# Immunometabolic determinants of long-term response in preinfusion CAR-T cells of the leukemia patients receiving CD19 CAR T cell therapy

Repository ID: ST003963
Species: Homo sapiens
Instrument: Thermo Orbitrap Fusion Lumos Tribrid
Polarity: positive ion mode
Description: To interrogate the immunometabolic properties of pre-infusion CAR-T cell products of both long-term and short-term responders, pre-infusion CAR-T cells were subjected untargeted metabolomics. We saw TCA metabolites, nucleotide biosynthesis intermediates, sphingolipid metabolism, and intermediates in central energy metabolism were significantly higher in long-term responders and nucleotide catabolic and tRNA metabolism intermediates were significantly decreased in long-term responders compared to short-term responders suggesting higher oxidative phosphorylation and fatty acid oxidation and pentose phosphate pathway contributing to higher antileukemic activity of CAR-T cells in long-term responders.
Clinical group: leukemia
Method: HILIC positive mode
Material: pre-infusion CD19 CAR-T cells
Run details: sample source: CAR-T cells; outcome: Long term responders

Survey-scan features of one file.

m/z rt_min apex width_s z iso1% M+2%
346.2222 0.89 1.0e5 3 - - -
418.2437 0.90 1.1e6 3 1 23 -
665.4998 0.90 5.8e5 2 - - -
321.3154 0.90 5.5e5 3 - - -
385.3466 0.90 5.4e5 5 1 32 -
376.2594 0.90 5.2e5 2 - - -
401.2171 0.90 4.8e5 3 - - -
259.1693 0.90 4.6e5 3 - - -
383.3309 0.90 3.9e5 10 - - -
694.5201 0.90 3.3e5 3 2 80 -
140.1069 0.90 3.3e5 5 - - -
706.4521 0.90 3.1e5 3 - - -
303.2320 0.90 3.0e5 3 - - -
227.1642 0.90 2.7e5 7 - - -
230.1750 0.90 2.5e5 13 - - -
237.1487 0.90 2.5e5 10 - - -
74.0987 0.90 2.4e5 11 - - -
255.1592 0.90 2.0e5 6 - - -
200.2008 0.90 1.9e5 9 - - -
237.1849 0.90 1.8e5 6 - - -
312.3261 0.90 1.7e5 5 - - -
323.1854 0.90 1.6e5 6 - - -
163.1116 0.90 1.4e5 7 - - -
265.1434 0.90 1.4e5 4 - - -
251.1642 0.90 1.4e5 7 - - -
295.1905 0.90 1.3e5 8 - - -
311.1855 0.90 1.2e5 4 - - -
378.2122 0.90 1.2e5 6 - - -
285.1698 0.90 1.1e5 3 - - -
339.2894 0.90 1.1e5 5 - - -
193.0064 0.90 9.8e4 5 - - -
198.1853 0.91 6.3e5 4 - - -
310.3107 0.91 6.2e5 2 - - -
208.1695 0.91 6.0e5 3 - - -
191.1431 0.91 5.3e5 3 - - -
636.4787 0.91 5.1e5 2 - - -
607.4580 0.91 5.0e5 3 - - -
173.1324 0.91 4.6e5 3 - - -
578.4366 0.91 3.9e5 2 - - -
163.1481 0.91 3.4e5 4 - - -
350.3266 0.91 3.4e5 2 - - -
211.1693 0.91 3.3e5 9 - - -
81.0698 0.91 2.8e5 9 - - -
380.3524 0.91 2.7e5 3 - - -
193.1588 0.91 2.4e5 9 - - -
282.2795 0.91 2.1e5 6 - - -
74.0988 0.91 2.1e5 3 - - -
333.2999 0.91 2.0e5 3 - - -
149.1326 0.91 1.9e5 5 - - -
181.1587 0.91 1.8e5 4 - - -
254.2117 0.91 1.8e5 3 - - -
284.2948 0.91 1.8e5 5 - - -
325.2011 0.91 1.7e5 5 - - -
221.1173 0.91 1.4e5 6 - - -
177.1275 0.91 1.4e5 5 - - -
269.1746 0.91 1.3e5 7 - - -
406.2437 0.91 1.2e5 4 - - -
366.3731 0.91 1.2e5 2 - - -
184.0016 0.91 1.1e5 4 - - -
235.1328 0.91 1.1e5 5 - - -
178.2849 0.92 9.4e5 3 - - -
410.3745 0.92 6.9e5 2 - - -
394.3525 0.92 5.0e5 3 - - -
528.2751 0.92 4.6e5 3 - - -
307.2998 0.92 4.3e5 2 - - -
518.4930 0.92 4.3e5 3 1 24 -
212.2009 0.92 3.4e5 4 - - -
395.3629 0.92 3.2e5 2 - - -
377.3259 0.92 3.1e5 3 - - -
549.4161 0.92 3.0e5 3 - - -
317.2841 0.92 2.6e5 3 - - -
225.1485 0.92 2.0e5 7 - - -
256.2637 0.92 1.8e5 7 - - -
192.1383 0.92 1.7e5 6 - - -
408.3685 0.92 1.6e5 4 - - -
302.1965 0.92 1.5e5 7 - - -
223.1695 0.92 1.4e5 5 - - -
251.1279 0.92 1.3e5 6 - - -
156.1131 0.93 3.7e5 10 - - -
400.3058 0.93 2.5e5 4 - - -
536.5038 0.93 2.0e5 3 - - -
509.2801 0.93 1.9e5 4 - - -
413.1960 0.93 1.4e5 6 - - -
157.9745 0.93 1.2e5 7 - - -
466.4101 0.93 1.1e5 2 - - -
257.0574 0.93 9.7e5 5 - - -
341.3050 0.93 8.4e5 3 - - -
274.0840 0.93 6.9e5 5 - - -
500.2436 0.93 6.3e5 5 1 35 -
163.0977 0.93 6.2e5 9 - - -
112.0868 0.93 5.4e5 8 - - -
151.0977 0.93 5.1e5 2 - - -
359.3156 0.93 5.1e5 3 - - -
438.3789 0.93 5.1e5 5 - - -
217.1195 0.93 2.9e5 3 - - -
159.0804 0.93 2.8e5 6 - - -
452.3945 0.93 2.4e5 6 - - -
204.1242 0.93 2.3e5 7 - - -
192.1245 0.93 2.2e5 5 - - -
349.2941 0.93 2.1e5 5 - - -
